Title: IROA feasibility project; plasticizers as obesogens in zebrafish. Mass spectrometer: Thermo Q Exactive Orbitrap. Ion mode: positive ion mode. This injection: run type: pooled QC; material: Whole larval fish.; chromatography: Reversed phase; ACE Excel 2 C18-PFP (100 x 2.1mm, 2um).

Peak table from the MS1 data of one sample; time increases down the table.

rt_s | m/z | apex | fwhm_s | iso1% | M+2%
986 | 462.360 | 2.4e5 | 21 | - | -
996 | 307.262 | 1.4e5 | 3 | 22 | -
999 | 149.023 | 7.0e5 | 6 | 9 | -
999 | 279.158 | 1.4e5 | 7 | - | -
999 | 413.264 | 9.5e5 | 6 | 25 | 5
1002 | 223.063 | 1.6e5 | 3 | - | -
1002 | 628.194 | 6.9e5 | 3 | 59 | 44
1002 | 633.149 | 2.3e5 | 3 | 56 | 42
1002 | 371.100 | 2.0e5 | 3 | 31 | 20
1009 | 408.309 | 3.1e5 | 2 | 26 | 4
1010 | 226.180 | 8.1e5 | 2 | 13 | -
1010 | 228.195 | 5.9e5 | 2 | 15 | -
1010 | 244.190 | 1.5e5 | 3 | 14 | -
1012 | 88.076 | 1.6e5 | 21 | - | -
1012 | 156.042 | 1.6e5 | 42 | 6 | -
1013 | 144.982 | 5.0e5 | 30 | - | -
1013 | 165.113 | 2.5e5 | 69 | - | -
1013 | 400.340 | 1.5e5 | 5 | 30 | -
1014 | 786.597 | 5.4e5 | 58 | - | -
1014 | 105.042 | 4.0e5 | 21 | - | -
1014 | 143.081 | 3.6e5 | 136 | - | -
1014 | 146.980 | 2.2e5 | 32 | - | -
1014 | 102.034 | 3.4e5 | 26 | - | -
1015 | 247.166 | 1.1e6 | 94 | 13 | -
1015 | 787.602 | 2.7e5 | 58 | 33 | -
1015 | 90.976 | 2.0e5 | 62 | - | -
1015 | 369.350 | 1.6e5 | 111 | - | -
1019 | 338.342 | 5.4e5 | 4 | 26 | -
1020 | 102.074 | 2.5e5 | 43 | 6 | -
1020 | 244.190 | 1.5e5 | 1 | - | -
1021 | 110.071 | 1.3e6 | 1 | - | -
1021 | 111.092 | 8.0e5 | 1 | - | -
1021 | 87.055 | 6.0e5 | 1 | - | -
1021 | 126.102 | 5.8e5 | 1 | - | -
1021 | 112.087 | 3.3e5 | 1 | - | -
1021 | 97.076 | 6.0e5 | 4 | - | -
1021 | 100.039 | 4.4e5 | 8 | 6 | -
1021 | 72.044 | 3.7e5 | 1 | - | -
1021 | 152.082 | 3.0e5 | 4 | - | -
1021 | 98.071 | 9.1e5 | 4 | - | -
1021 | 148.087 | 7.4e5 | 6 | - | -
1021 | 136.086 | 6.2e5 | 3 | - | -
1021 | 74.060 | 3.9e5 | 24 | - | -
1021 | 160.074 | 3.8e5 | 3 | - | -
1021 | 117.066 | 3.2e5 | 2 | - | -
1021 | 73.052 | 2.7e5 | 3 | - | -
1021 | 138.102 | 2.2e5 | 4 | - | -
1021 | 162.090 | 1.8e5 | 2 | - | -
1021 | 177.077 | 1.5e5 | 3 | - | -
1022 | 122.071 | 1.3e6 | 8 | - | -
1022 | 123.055 | 5.9e5 | 3 | - | -
1022 | 97.052 | 1.6e5 | 2 | - | -
1022 | 114.068 | 1.4e5 | 2 | - | -
1022 | 200.093 | 2.2e5 | 6 | - | -
1022 | 154.098 | 1.7e5 | 3 | 8 | -
1022 | 147.067 | 1.5e5 | 5 | - | -
1022 | 96.068 | 1.4e6 | 4 | 6 | -
1022 | 72.044 | 4.0e5 | 3 | 4 | -
1022 | 100.063 | 3.2e5 | 3 | - | -
1022 | 108.056 | 3.7e5 | 2 | - | -
1022 | 109.040 | 2.0e5 | 5 | - | -
1022 | 124.063 | 9.5e5 | 3 | - | -
1022 | 192.100 | 6.2e5 | 3 | - | -
1022 | 126.078 | 5.6e5 | 6 | 7 | -
1022 | 79.042 | 4.6e5 | 4 | - | -
1022 | 159.066 | 2.8e5 | 6 | - | -
1022 | 80.049 | 2.3e5 | 5 | - | -
1022 | 178.084 | 1.5e5 | 5 | - | -
1023 | 138.066 | 1.3e6 | 6 | - | -
1023 | 166.097 | 1.2e6 | 103 | - | -
1023 | 197.103 | 1.0e6 | 5 | - | -
1023 | 96.055 | 9.9e5 | 6 | - | -
1023 | 151.074 | 9.2e5 | 4 | - | -
1023 | 110.047 | 9.1e5 | 4 | - | -
1023 | 206.116 | 6.0e5 | 5 | - | -
1023 | 109.076 | 5.0e5 | 6 | - | -
1023 | 165.089 | 4.6e5 | 4 | - | -
1023 | 111.079 | 4.5e5 | 8 | - | -
1023 | 84.044 | 3.4e5 | 6 | - | -
1023 | 136.050 | 3.1e5 | 4 | 8 | -
1023 | 215.116 | 2.6e5 | 6 | - | -
1023 | 191.092 | 2.4e5 | 5 | - | -
1023 | 199.085 | 1.8e5 | 4 | - | -
1023 | 105.045 | 1.1e6 | 5 | - | -
1023 | 161.094 | 2.1e5 | 3 | - | -
1023 | 82.042 | 2.0e5 | 2 | - | -
1023 | 115.050 | 1.4e5 | 6 | - | -
1023 | 122.047 | 2.7e5 | 5 | - | -
1023 | 109.063 | 3.5e5 | 4 | - | -
1023 | 104.037 | 2.0e5 | 5 | - | -
1023 | 166.085 | 1.8e5 | 5 | - | -
1023 | 108.096 | 1.7e5 | 2 | - | -
1024 | 108.038 | 2.1e5 | 2 | - | -
1024 | 154.092 | 1.6e5 | 11 | - | -
1024 | 229.131 | 6.7e5 | 5 | 13 | -
1024 | 137.082 | 4.9e5 | 7 | 8 | -
1024 | 106.052 | 4.9e5 | 5 | - | -
1024 | 189.113 | 4.7e5 | 5 | - | -
1024 | 220.119 | 4.3e5 | 7 | 14 | -
1024 | 175.086 | 2.0e5 | 5 | - | -
1025 | 149.094 | 1.2e6 | 7 | 8 | -
1025 | 82.042 | 2.0e5 | 7 | - | -
1025 | 180.089 | 1.5e5 | 7 | - | -
1025 | 173.082 | 1.5e5 | 6 | - | -
1025 | 188.105 | 8.1e5 | 7 | - | -
1025 | 111.055 | 7.0e5 | 7 | - | -
1025 | 148.074 | 2.6e5 | 7 | - | -
1025 | 166.061 | 1.7e5 | 5 | - | -
1025 | 134.060 | 1.5e5 | 6 | - | -
1026 | 243.135 | 5.7e5 | 7 | - | -
1026 | 125.082 | 5.1e5 | 6 | - | -
1026 | 109.065 | 2.8e5 | 5 | - | -
1026 | 150.066 | 2.3e5 | 9 | - | -
1026 | 93.040 | 1.9e5 | 7 | - | -
1026 | 79.029 | 1.3e6 | 3 | - | -
1026 | 190.108 | 5.9e5 | 6 | 11 | -
1026 | 127.069 | 2.5e5 | 6 | - | -
1026 | 177.102 | 1.5e5 | 11 | - | -
1026 | 85.059 | 1.8e5 | 6 | - | -
1026 | 123.043 | 1.9e5 | 2 | - | -
1028 | 149.130 | 1.4e5 | 6 | - | -
1028 | 177.109 | 1.3e6 | 11 | - | -
1029 | 108.056 | 4.4e5 | 8 | - | -
1030 | 135.121 | 1.7e5 | 4 | - | -
1030 | 124.076 | 1.9e5 | 15 | - | -
1030 | 91.029 | 4.8e5 | 6 | - | -
1030 | 80.033 | 1.5e5 | 11 | - | -
1030 | 135.070 | 3.8e5 | 11 | - | -
1030 | 123.043 | 1.7e5 | 5 | - | -
1031 | 124.082 | 1.3e6 | 14 | - | -
1031 | 150.079 | 5.1e5 | 11 | - | -
1032 | 122.059 | 5.2e5 | 15 | - | -
1032 | 136.076 | 6.1e5 | 12 | - | -
1032 | 132.055 | 1.2e6 | 15 | - | -
1032 | 162.079 | 6.2e5 | 9 | 9 | -
1032 | 175.098 | 1.6e5 | 7 | - | -
1033 | 95.050 | 1.4e5 | 11 | - | -
1034 | 161.029 | 1.7e5 | 2 | - | -
1034 | 99.055 | 1.5e5 | 3 | - | -
1037 | 135.038 | 2.1e5 | 3 | - | -
1038 | 84.068 | 3.8e5 | 9 | - | -
1042 | 86.024 | 2.5e5 | 5 | - | -
